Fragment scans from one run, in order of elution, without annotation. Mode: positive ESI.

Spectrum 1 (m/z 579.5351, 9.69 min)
<mass_to_charge>579.5373 140.9515 460.3153 281.2774 208.9136 311.1791 577.4755 529.4831 385.1693 504.8363 304.9906 463.1088 575.6628 383.2125 565.4840</mass_to_charge>
<h>100 11 10 9 8 8 7 7 6 6 5 4 4 3 3</h>

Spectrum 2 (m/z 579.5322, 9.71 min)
<mass_to_charge>579.5290 97.1028 109.1058 95.0849 577.4593 175.9914 143.1064 577.3215 249.8591 559.4406 310.3010</mass_to_charge>
<h>100 22 21 16 16 14 12 12 12 10 7</h>

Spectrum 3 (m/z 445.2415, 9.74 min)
<mass_to_charge>445.2426 114.1376 97.0617 400.2336 443.3677 420.9648 234.0874 382.7455 380.8425 399.2333 277.0098 342.2103 442.4016 397.8404</mass_to_charge>
<h>100 19 17 16 16 15 13 12 11 10 10 7 7 7</h>

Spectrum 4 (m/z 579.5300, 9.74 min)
<mass_to_charge>579.5327 577.2890 357.1450 125.1317 113.1344 195.1161 281.2813 251.1571 409.2174 207.2083 522.0269 301.1340 545.5544</mass_to_charge>
<h>100 21 19 18 18 16 15 15 14 10 9 7 3</h>

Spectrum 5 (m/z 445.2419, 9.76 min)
<mass_to_charge>445.2398 113.1313 385.1198 271.1322 119.0964 204.0802 409.1229 443.2568 401.9498 107.9700</mass_to_charge>
<h>100 17 16 14 13 11 8 8 8 7</h>

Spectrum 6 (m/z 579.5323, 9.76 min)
<mass_to_charge>579.5322 109.0967 319.1646 413.1394 321.2059 577.5665 393.2222 273.1434 279.1911 123.1147 300.2913 413.1692 385.1809 563.0968 521.3574 462.2296</mass_to_charge>
<h>100 16 13 13 12 12 11 10 10 9 9 9 8 8 7 5</h>

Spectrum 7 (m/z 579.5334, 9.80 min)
<mass_to_charge>579.5348 110.1061 577.3049 237.1080 415.1318 207.2209 410.2225 95.0875 226.9615 426.4331 517.1478</mass_to_charge>
<h>100 26 19 17 16 15 14 11 11 8 7</h>

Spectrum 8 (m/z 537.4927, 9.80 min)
<mass_to_charge>537.4867 282.2873 284.2964 124.0873 177.1628 97.0953 371.1719 465.2419 490.8124 95.0741 454.9755 534.5767 137.1369 371.1476 300.2895 336.7989 419.2119 381.7980 369.7842 379.1759 282.7103</mass_to_charge>
<h>100 47 28 24 23 23 17 16 16 16 15 14 14 14 12 12 11 10 9 8 5</h>

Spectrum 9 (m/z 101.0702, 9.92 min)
<mass_to_charge>101.0700 100.1142 101.1090</mass_to_charge>
<h>100 12 5</h>

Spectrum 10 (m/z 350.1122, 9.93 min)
<mass_to_charge>268.0603 309.0888 311.0868 269.0652 270.0695 310.0857 181.0686 268.0262 231.0113 348.1752 216.9238 227.0311 311.0491 230.0097 212.0095 245.0424 310.0586 236.8774 229.0267 187.1188</mass_to_charge>
<h>100 93 36 22 20 17 16 15 11 11 11 10 10 10 8 8 7 7 5 3</h>

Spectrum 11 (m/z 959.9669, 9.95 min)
<mass_to_charge>959.9664 226.9559 284.1613 306.8793 356.8856 722.5963 525.7516 622.6597 803.5183 707.5695 296.8581 950.5498 917.5010 537.4818 568.1957 795.0285 697.5989</mass_to_charge>
<h>100 6 4 4 3 3 3 3 3 2 2 2 2 2 1 1 1</h>

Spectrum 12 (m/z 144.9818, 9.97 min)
<mass_to_charge>121.9660 114.9576 117.9567 131.9601 132.9644 115.9645 84.9571 103.9561 134.9621 122.0197 102.9622 122.9711 133.9731 118.9671</mass_to_charge>
<h>100 44 39 33 28 26 20 18 17 15 14 14 12 6</h>

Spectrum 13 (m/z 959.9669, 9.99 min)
<mass_to_charge>959.9676 506.1645 614.4150 734.6612 83.0124 186.9167 667.6543 704.5607 568.7356 302.8415 467.1731 713.9571 375.3015 236.9009 321.9186 872.0529 328.7488 688.5363 922.0063 926.8738 957.9674 411.2217 619.5740 525.2065</mass_to_charge>
<h>100 5 5 4 4 4 4 4 3 3 3 3 3 3 3 3 3 3 2 2 2 2 1 1</h>

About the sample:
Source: Staphylococcus aureus
Mass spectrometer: maXis
Preparation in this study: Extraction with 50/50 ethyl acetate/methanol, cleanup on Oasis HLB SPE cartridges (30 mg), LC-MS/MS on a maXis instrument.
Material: bacterial isolate extract
Clinical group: atopic dermatitis
Extract: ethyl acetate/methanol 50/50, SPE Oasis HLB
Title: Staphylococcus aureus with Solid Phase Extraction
